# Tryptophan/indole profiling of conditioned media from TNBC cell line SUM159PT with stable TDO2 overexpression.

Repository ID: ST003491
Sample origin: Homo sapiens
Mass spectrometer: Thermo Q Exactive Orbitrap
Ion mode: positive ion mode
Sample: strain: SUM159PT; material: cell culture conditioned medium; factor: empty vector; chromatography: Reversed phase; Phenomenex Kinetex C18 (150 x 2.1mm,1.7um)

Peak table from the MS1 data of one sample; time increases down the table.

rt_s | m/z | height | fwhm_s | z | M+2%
39 | 122.027 | 2.7e5 | 4 | - | -
39 | 248.998 | 2.7e5 | 3 | - | -
39 | 548.609 | 2.7e5 | 1 | - | -
39 | 282.844 | 2.5e5 | 3 | - | -
39 | 603.203 | 2.2e5 | 3 | - | -
39 | 518.945 | 2.1e5 | 3 | - | -
39 | 388.711 | 2.1e5 | 1 | - | -
39 | 214.836 | 2.1e5 | 2 | - | -
39 | 330.753 | 1.9e5 | 1 | - | -
39 | 390.708 | 1.8e5 | 1 | - | -
39 | 241.030 | 1.8e5 | 3 | - | -
39 | 212.839 | 1.7e5 | 2 | - | -
39 | 462.985 | 1.7e5 | 5 | - | -
39 | 257.949 | 1.6e5 | 3 | - | -
39 | 407.156 | 1.5e5 | 2 | - | -
39 | 385.174 | 1.4e5 | 2 | - | -
39 | 392.978 | 1.2e5 | 1 | - | -
39 | 590.833 | 1.2e5 | 2 | - | -
39 | 329.923 | 1.2e5 | 2 | - | -
39 | 112.896 | 1.2e5 | 1 | - | -
39 | 456.719 | 1.0e5 | 2 | - | -
39 | 376.928 | 4.1e5 | 3 | - | -
39 | 84.044 | 4.1e5 | 4 | - | -
39 | 102.055 | 3.8e5 | 4 | - | -
39 | 496.839 | 1.9e5 | 2 | - | -
39 | 552.800 | 9.9e4 | 1 | - | -
39 | 214.006 | 5.4e5 | 4 | - | -
39 | 320.966 | 5.2e5 | 3 | - | -
39 | 178.008 | 2.9e5 | 5 | - | -
39 | 342.205 | 2.5e5 | 2 | - | -
39 | 492.845 | 1.7e5 | 2 | - | -
39 | 452.104 | 1.4e5 | 3 | - | -
39 | 481.022 | 1.4e5 | 2 | - | -
39 | 380.922 | 1.4e5 | 2 | - | -
39 | 142.047 | 8.7e4 | 2 | - | -
39 | 483.019 | 7.8e4 | 2 | - | -
39 | 331.920 | 6.7e4 | 2 | - | -
39 | 279.946 | 6.3e4 | 2 | - | -
39 | 238.862 | 4.1e4 | 5 | - | -
40 | 137.071 | 5.0e5 | 3 | - | -
40 | 352.164 | 4.1e5 | 2 | - | -
40 | 258.110 | 4.0e5 | 3 | - | -
40 | 152.032 | 1.4e5 | 4 | - | -
40 | 249.982 | 1.2e5 | 3 | - | -
40 | 243.183 | 1.1e5 | 2 | - | -
40 | 273.961 | 1.0e5 | 3 | - | -
40 | 384.118 | 8.5e4 | 2 | - | -
40 | 538.980 | 8.5e4 | 2 | - | -
40 | 430.122 | 6.6e4 | 2 | - | -
40 | 170.042 | 4.5e5 | 3 | - | -
40 | 263.007 | 2.4e5 | 3 | - | -
40 | 359.064 | 1.4e5 | 3 | - | -
40 | 263.026 | 1.2e5 | 2 | - | -
40 | 625.185 | 1.1e5 | 3 | - | -
40 | 333.964 | 1.1e5 | 2 | - | -
40 | 386.158 | 9.8e4 | 3 | - | -
40 | 370.175 | 9.1e4 | 3 | - | -
40 | 106.086 | 9.0e4 | 3 | - | -
40 | 221.186 | 8.2e4 | 2 | - | -
40 | 540.977 | 7.9e4 | 2 | - | -
40 | 438.928 | 7.0e4 | 3 | - | -
40 | 372.087 | 6.7e4 | 1 | - | -
40 | 440.925 | 5.9e4 | 1 | - | -
40 | 265.023 | 5.3e4 | 3 | - | -
40 | 404.031 | 5.1e4 | 2 | - | -
40 | 176.103 | 5.0e4 | 3 | - | -
40 | 295.077 | 3.8e4 | 3 | - | -
40 | 325.112 | 3.0e5 | 3 | 1 | -
40 | 380.969 | 2.6e5 | 2 | - | -
40 | 381.046 | 2.5e5 | 4 | - | -
40 | 85.028 | 2.4e5 | 3 | - | -
40 | 163.060 | 2.2e5 | 3 | - | -
40 | 183.086 | 1.8e5 | 3 | - | -
40 | 127.039 | 1.6e5 | 5 | - | -
40 | 203.015 | 1.5e5 | 4 | - | -
40 | 200.906 | 1.4e5 | 4 | - | -
40 | 227.125 | 1.2e5 | 2 | - | -
40 | 204.140 | 1.2e5 | 2 | - | -
40 | 320.865 | 1.1e5 | 4 | - | -
40 | 311.982 | 1.0e5 | 3 | - | -
40 | 124.937 | 9.1e4 | 5 | - | -
40 | 219.047 | 8.4e4 | 4 | - | -
40 | 158.922 | 8.3e4 | 6 | - | -
40 | 284.888 | 8.3e4 | 4 | - | -
40 | 247.058 | 8.1e4 | 4 | - | -
40 | 382.966 | 7.9e4 | 3 | - | -
40 | 310.998 | 7.3e4 | 2 | - | -
40 | 501.004 | 7.2e4 | 3 | - | -
40 | 181.008 | 7.2e4 | 3 | - | -
40 | 220.634 | 6.8e4 | 1 | - | -
40 | 76.076 | 6.6e4 | 2 | - | -
40 | 204.086 | 6.2e4 | 3 | - | -
40 | 102.066 | 5.9e4 | 3 | - | -
40 | 522.986 | 5.8e4 | 2 | - | -
40 | 342.847 | 5.2e4 | 3 | - | -
40 | 165.076 | 5.1e4 | 2 | - | -
41 | 261.036 | 2.0e5 | 3 | - | -
41 | 485.063 | 1.5e5 | 3 | - | -
41 | 97.028 | 9.5e4 | 3 | - | -
41 | 292.155 | 7.8e4 | 2 | - | -
41 | 343.123 | 1.9e5 | 3 | - | -
41 | 100.988 | 9.8e4 | 4 | - | -
41 | 360.149 | 8.9e4 | 4 | - | -
41 | 129.054 | 5.5e4 | 2 | - | -
41 | 382.865 | 5.4e4 | 3 | - | -
41 | 246.040 | 3.7e4 | 2 | - | -
41 | 127.074 | 3.3e4 | 3 | - | -
41 | 262.906 | 4.1e5 | 4 | - | -
41 | 145.049 | 2.2e5 | 5 | - | -
41 | 121.072 | 7.5e4 | 3 | - | -
41 | 253.085 | 5.9e4 | 2 | - | -
41 | 154.058 | 5.4e4 | 2 | - | -
41 | 182.048 | 4.1e4 | 2 | - | -
41 | 81.070 | 4.1e4 | 14 | - | -
41 | 332.094 | 3.5e4 | 4 | - | -
41 | 173.042 | 3.4e4 | 3 | - | -
41 | 153.127 | 3.0e4 | 14 | - | -
41 | 157.122 | 2.4e4 | 13 | - | -
42 | 138.052 | 4.8e5 | 4 | 1 | -
42 | 159.051 | 1.8e5 | 3 | - | -
42 | 224.058 | 8.1e4 | 4 | - | -
42 | 229.129 | 5.9e4 | 2 | - | -
42 | 300.991 | 3.7e4 | 2 | - | -
42 | 133.074 | 3.5e4 | 2 | - | -
42 | 278.880 | 3.1e4 | 3 | - | -
42 | 235.092 | 3.0e4 | 2 | - | -
42 | 110.071 | 2.1e4 | 9 | - | -
42 | 120.966 | 1.4e5 | 5 | - | -
42 | 240.924 | 9.6e4 | 4 | - | -
42 | 98.987 | 8.4e4 | 5 | - | -
42 | 198.097 | 7.5e4 | 3 | - | -
42 | 181.033 | 7.0e4 | 4 | - | -
42 | 427.094 | 6.7e4 | 4 | - | -
42 | 214.051 | 6.5e4 | 4 | - | -
42 | 282.064 | 6.3e4 | 4 | - | -
42 | 126.953 | 5.6e4 | 4 | - | -
42 | 415.032 | 5.3e4 | 3 | - | -
42 | 98.060 | 4.6e4 | 11 | - | -
42 | 98.988 | 4.6e4 | 3 | - | -
42 | 196.961 | 4.4e4 | 5 | - | -
42 | 160.097 | 4.3e4 | 3 | - | -
42 | 276.118 | 3.5e4 | 3 | - | -
42 | 143.070 | 3.2e4 | 12 | - | -
42 | 118.092 | 3.2e4 | 2 | - | -
42 | 179.048 | 3.0e4 | 3 | - | -
42 | 69.070 | 2.4e4 | 12 | - | -
42 | 172.152 | 2.1e4 | 12 | - | -
42 | 310.112 | 5.0e4 | 4 | - | -
42 | 162.076 | 4.3e4 | 4 | - | -
42 | 71.049 | 3.9e4 | 6 | - | -
42 | 449.076 | 2.5e4 | 2 | - | -
43 | 309.137 | 1.4e5 | 2 | - | -
43 | 231.133 | 5.5e4 | 2 | - | -
43 | 188.074 | 4.8e4 | 2 | - | -
43 | 437.014 | 4.3e4 | 4 | - | -
43 | 139.050 | 4.1e4 | 4 | - | -
43 | 239.064 | 4.0e4 | 3 | - | -
43 | 139.075 | 3.5e4 | 7 | - | -
43 | 79.042 | 3.2e4 | 13 | - | -
43 | 220.008 | 3.1e4 | 1 | - | -
43 | 339.037 | 3.4e5 | 4 | 1 | -
43 | 148.133 | 1.5e5 | 3 | - | -
43 | 361.019 | 1.2e5 | 4 | - | -
43 | 162.050 | 9.8e4 | 3 | - | -
43 | 217.082 | 8.5e4 | 3 | - | -
43 | 178.071 | 5.2e4 | 4 | - | -
43 | 143.081 | 4.7e4 | 5 | - | -
43 | 403.967 | 4.5e4 | 3 | - | -
43 | 194.096 | 4.2e4 | 6 | - | -
43 | 103.086 | 4.0e4 | 10 | - | -
43 | 219.097 | 3.7e4 | 3 | - | -
43 | 215.979 | 3.4e4 | 9 | - | -
43 | 217.104 | 3.3e4 | 8 | - | -
43 | 178.017 | 3.0e4 | 3 | - | -
43 | 99.080 | 3.0e4 | 12 | - | -
43 | 383.982 | 2.8e4 | 2 | - | -
43 | 245.016 | 2.7e4 | 3 | - | -
43 | 88.021 | 2.5e4 | 2 | - | -
43 | 176.953 | 2.3e4 | 11 | - | -
43 | 111.080 | 2.0e4 | 11 | - | -
44 | 346.009 | 4.3e5 | 3 | 1 | -
44 | 84.064 | 3.4e5 | 12 | - | -
44 | 102.128 | 2.9e5 | 6 | - | -
44 | 141.066 | 2.1e5 | 5 | - | -
44 | 142.086 | 1.8e5 | 3 | - | -
44 | 367.991 | 1.4e5 | 4 | - | -
44 | 134.027 | 1.4e5 | 4 | - | -
44 | 113.071 | 1.3e5 | 60 | - | -
44 | 381.985 | 9.9e4 | 3 | - | -
44 | 389.972 | 8.3e4 | 3 | - | -
44 | 201.052 | 8.1e4 | 4 | - | -
44 | 116.107 | 6.7e4 | 6 | - | -
44 | 141.006 | 6.0e4 | 10 | - | -
44 | 223.034 | 5.7e4 | 3 | - | -
44 | 145.108 | 4.4e4 | 4 | - | -
44 | 189.073 | 4.2e4 | 5 | - | -
44 | 249.108 | 4.1e4 | 4 | - | -
44 | 116.081 | 3.8e4 | 4 | - | -
44 | 255.231 | 3.6e4 | 13 | - | -
44 | 279.022 | 3.0e4 | 4 | - | -
44 | 169.122 | 3.0e4 | 12 | - | -
44 | 121.053 | 2.8e4 | 3 | - | -
44 | 143.004 | 2.4e4 | 8 | - | -
44 | 238.011 | 2.4e4 | 4 | - | -
44 | 128.118 | 2.4e4 | 8 | - | -
44 | 135.121 | 2.3e4 | 5 | - | -
44 | 195.138 | 2.3e4 | 12 | - | -
44 | 126.055 | 2.2e4 | 2 | - | -
44 | 143.107 | 2.2e4 | 12 | - | -
44 | 199.180 | 2.0e4 | 4 | - | -
44 | 251.888 | 2.0e4 | 4 | - | -
44 | 228.232 | 1.8e4 | 5 | - | -
44 | 74.060 | 5.2e5 | 12 | - | -
44 | 159.063 | 5.2e5 | 4 | 1 | -
44 | 192.159 | 4.9e5 | 2 | - | -
44 | 137.081 | 3.6e5 | 5 | - | -
44 | 171.076 | 2.6e5 | 3 | - | -
44 | 261.995 | 1.9e5 | 6 | - | -
44 | 119.070 | 1.5e5 | 4 | - | -
44 | 101.060 | 1.0e5 | 6 | - | -
44 | 158.117 | 9.6e4 | 2 | - | -
44 | 228.097 | 6.0e4 | 3 | - | -
44 | 283.977 | 5.7e4 | 4 | - | -
44 | 275.027 | 4.4e4 | 5 | - | -
44 | 150.998 | 4.3e4 | 3 | - | -
44 | 194.117 | 4.3e4 | 7 | - | -
44 | 127.075 | 4.0e4 | 4 | - | -
44 | 161.006 | 3.6e4 | 7 | - | -
44 | 126.066 | 3.5e4 | 3 | - | -
44 | 182.033 | 3.4e4 | 8 | - | -
44 | 351.965 | 2.8e4 | 4 | - | -
44 | 324.216 | 2.8e4 | 4 | - | -
44 | 182.947 | 2.7e4 | 9 | - | -
44 | 118.032 | 2.5e4 | 3 | - | -
44 | 190.848 | 2.4e4 | 4 | - | -
44 | 145.133 | 2.3e4 | 2 | - | -
44 | 211.169 | 2.2e4 | 3 | - | -
44 | 187.058 | 2.2e4 | 3 | - | -
44 | 187.126 | 2.2e4 | 11 | - | -
44 | 157.948 | 2.1e4 | 7 | - | -
44 | 119.016 | 2.0e4 | 3 | - | -
44 | 182.139 | 2.0e4 | 2 | - | -
45 | 170.117 | 3.0e4 | 2 | - | -
45 | 227.999 | 1.8e5 | 4 | - | -
45 | 280.006 | 1.6e5 | 6 | - | -
45 | 303.022 | 1.2e5 | 5 | - | -
45 | 255.145 | 1.0e5 | 4 | - | -
45 | 242.077 | 9.9e4 | 4 | - | -
45 | 252.011 | 8.6e4 | 6 | - | -
45 | 197.089 | 4.1e4 | 5 | - | -
45 | 246.090 | 4.1e4 | 4 | - | -
45 | 164.921 | 4.0e4 | 10 | - | -
45 | 218.124 | 3.2e4 | 2 | - | -
45 | 199.169 | 2.2e4 | 9 | - | -
45 | 175.108 | 1.9e5 | 4 | - | -
45 | 202.082 | 5.4e4 | 4 | - | -
45 | 234.001 | 2.7e4 | 5 | - | -
45 | 170.093 | 2.4e4 | 3 | - | -
46 | 102.091 | 4.3e5 | 11 | - | -
46 | 85.076 | 3.5e5 | 8 | - | -
46 | 284.163 | 2.1e5 | 5 | 1 | -
46 | 101.071 | 2.1e5 | 9 | - | -
46 | 213.983 | 1.2e5 | 10 | - | -
46 | 87.092 | 1.1e5 | 9 | - | -
46 | 189.959 | 5.4e4 | 10 | - | -
46 | 136.043 | 5.4e4 | 5 | - | -
46 | 69.045 | 5.3e4 | 14 | - | -
46 | 173.916 | 4.7e4 | 7 | - | -
46 | 216.030 | 4.6e4 | 6 | - | -
46 | 99.013 | 4.3e4 | 2 | - | -
46 | 119.081 | 3.9e4 | 11 | - | -
46 | 198.010 | 3.1e4 | 7 | - | -
46 | 115.957 | 3.0e4 | 9 | - | -
46 | 190.946 | 2.9e4 | 4 | - | -
46 | 175.913 | 2.8e4 | 5 | - | -
46 | 277.102 | 2.8e4 | 3 | - | -
46 | 72.044 | 2.8e4 | 13 | - | -
46 | 159.017 | 2.7e4 | 9 | - | -
46 | 168.961 | 2.7e4 | 4 | - | -
46 | 89.071 | 2.7e4 | 10 | - | -
46 | 329.047 | 2.6e4 | 2 | - | -
46 | 111.092 | 2.5e4 | 8 | - | -
46 | 158.981 | 2.5e4 | 6 | - | -
46 | 133.968 | 2.5e4 | 7 | - | -
46 | 112.087 | 2.5e4 | 5 | - | -
46 | 96.044 | 2.5e4 | 9 | - | -
46 | 261.076 | 2.2e4 | 4 | - | -
46 | 180.964 | 2.1e4 | 7 | - | -
46 | 128.107 | 2.0e4 | 8 | - | -
46 | 252.945 | 1.9e4 | 4 | - | -
46 | 142.097 | 1.9e4 | 4 | - | -
46 | 475.098 | 1.0e5 | 2 | - | -
46 | 164.037 | 8.9e4 | 5 | - | -
46 | 206.048 | 7.1e4 | 3 | - | -
46 | 156.984 | 6.7e4 | 8 | - | -
46 | 126.103 | 5.9e4 | 8 | - | -
46 | 173.092 | 5.4e4 | 4 | - | -
46 | 148.043 | 4.7e4 | 2 | - | -
46 | 174.957 | 4.1e4 | 10 | - | -
46 | 100.050 | 3.6e4 | 13 | - | -
46 | 156.102 | 3.5e4 | 8 | - | -
46 | 261.107 | 2.5e4 | 2 | - | -
46 | 180.950 | 2.2e4 | 10 | - | -
46 | 97.065 | 2.2e4 | 5 | - | -
46 | 137.096 | 1.9e4 | 4 | - | -
46 | 86.084 | 1.5e4 | 4 | - | -
47 | 102.535 | 5.3e4 | 4 | - | -
47 | 124.087 | 4.3e4 | 11 | - | -
47 | 251.069 | 1.6e5 | 3 | - | -
47 | 273.051 | 7.2e4 | 3 | - | -
47 | 127.075 | 3.8e4 | 3 | - | -
47 | 229.906 | 3.1e4 | 9 | - | -
47 | 170.961 | 2.9e4 | 10 | - | -
47 | 157.080 | 2.3e4 | 4 | - | -
47 | 166.943 | 2.0e4 | 8 | - | -
47 | 213.185 | 1.7e4 | 2 | - | -
48 | 232.129 | 4.4e4 | 4 | - | -
48 | 65.061 | 3.9e4 | 5 | - | -
48 | 126.022 | 2.2e4 | 3 | - | -
48 | 208.982 | 2.1e4 | 6 | - | -
48 | 166.086 | 2.0e4 | 8 | - | -
48 | 191.956 | 1.7e4 | 4 | - | -
48 | 125.107 | 1.6e4 | 4 | - | -
48 | 172.956 | 5.5e5 | 10 | - | -
48 | 110.522 | 8.6e4 | 6 | - | -
48 | 83.536 | 7.1e4 | 8 | - | -
48 | 156.991 | 5.3e4 | 8 | - | -
48 | 190.014 | 2.0e4 | 2 | - | -
49 | 118.122 | 1.3e5 | 4 | - | -
49 | 299.036 | 7.7e4 | 3 | - | -
49 | 354.637 | 6.5e4 | 2 | - | -
49 | 100.033 | 4.6e4 | 7 | - | -
49 | 111.541 | 3.1e4 | 5 | - | -
49 | 171.959 | 3.0e4 | 11 | - | -
49 | 124.037 | 2.9e4 | 8 | - | -
49 | 90.977 | 2.9e4 | 4 | - | -
49 | 111.522 | 2.8e4 | 7 | - | -
49 | 164.067 | 2.2e4 | 5 | - | -
49 | 301.032 | 1.7e4 | 3 | - | -
49 | 265.022 | 1.4e4 | 3 | - | -
49 | 143.040 | 5.2e5 | 8 | - | -
49 | 111.039 | 3.1e5 | 6 | - | -
49 | 174.953 | 1.4e5 | 10 | - | -
49 | 269.025 | 1.0e5 | 2 | - | -
49 | 99.014 | 8.4e4 | 3 | - | -
49 | 152.105 | 5.2e4 | 2 | - | -
49 | 112.967 | 3.9e4 | 7 | - | -
49 | 577.966 | 3.8e4 | 2 | - | -
49 | 77.999 | 3.7e4 | 7 | - | -
49 | 257.978 | 3.4e4 | 3 | - | -
49 | 112.062 | 3.3e4 | 7 | - | -
49 | 117.959 | 3.0e4 | 7 | - | -
49 | 153.091 | 3.0e4 | 13 | - | -
49 | 100.011 | 2.8e4 | 7 | - | -
49 | 182.029 | 2.8e4 | 7 | - | -
49 | 277.052 | 2.3e4 | 5 | - | -
49 | 91.542 | 2.2e4 | 5 | - | -
49 | 168.016 | 2.1e4 | 5 | - | -
49 | 129.091 | 1.7e4 | 7 | - | -
49 | 162.998 | 1.5e5 | 7 | - | -
49 | 131.930 | 1.3e5 | 12 | - | -
49 | 235.996 | 1.0e5 | 4 | - | -
49 | 97.514 | 9.5e4 | 8 | - | -
49 | 171.034 | 7.4e4 | 7 | - | -
49 | 109.022 | 6.9e4 | 7 | - | -
49 | 218.984 | 6.4e4 | 10 | - | -
49 | 204.134 | 5.9e4 | 2 | - | -
49 | 94.545 | 5.3e4 | 6 | - | -
49 | 109.522 | 5.2e4 | 6 | - | -
49 | 213.146 | 5.1e4 | 14 | - | -
49 | 277.023 | 4.6e4 | 3 | - | -
49 | 195.968 | 4.0e4 | 9 | - | -
49 | 100.021 | 3.9e4 | 4 | - | -
49 | 192.976 | 3.4e4 | 8 | - | -
49 | 254.007 | 3.2e4 | 3 | - | -
49 | 123.049 | 2.8e4 | 4 | - | -
49 | 194.975 | 2.6e4 | 7 | - | -
49 | 177.957 | 2.6e4 | 8 | - | -
49 | 239.089 | 2.4e4 | 6 | - | -
49 | 196.017 | 2.2e4 | 5 | - | -
49 | 199.180 | 2.0e4 | 7 | - | -
49 | 174.014 | 2.0e4 | 2 | - | -
49 | 211.940 | 1.9e4 | 5 | - | -
49 | 114.558 | 1.9e4 | 3 | - | -
49 | 127.112 | 1.6e4 | 6 | - | -
50 | 132.987 | 3.4e5 | 8 | - | -
50 | 122.547 | 2.6e5 | 3 | - | -
50 | 255.097 | 1.6e5 | 2 | - | -
50 | 148.018 | 1.5e5 | 8 | - | -
50 | 178.993 | 1.5e5 | 8 | - | -
50 | 102.535 | 1.1e5 | 4 | - | -
50 | 176.013 | 8.6e4 | 8 | - | -
50 | 95.044 | 7.4e4 | 5 | - | -
50 | 234.956 | 5.4e4 | 5 | - | -
50 | 187.108 | 5.3e4 | 3 | - | -
50 | 152.995 | 5.0e4 | 6 | - | -
50 | 293.025 | 4.6e4 | 7 | - | -
50 | 94.547 | 4.1e4 | 4 | - | -
50 | 111.519 | 3.5e4 | 4 | - | -
50 | 181.988 | 3.2e4 | 6 | - | -
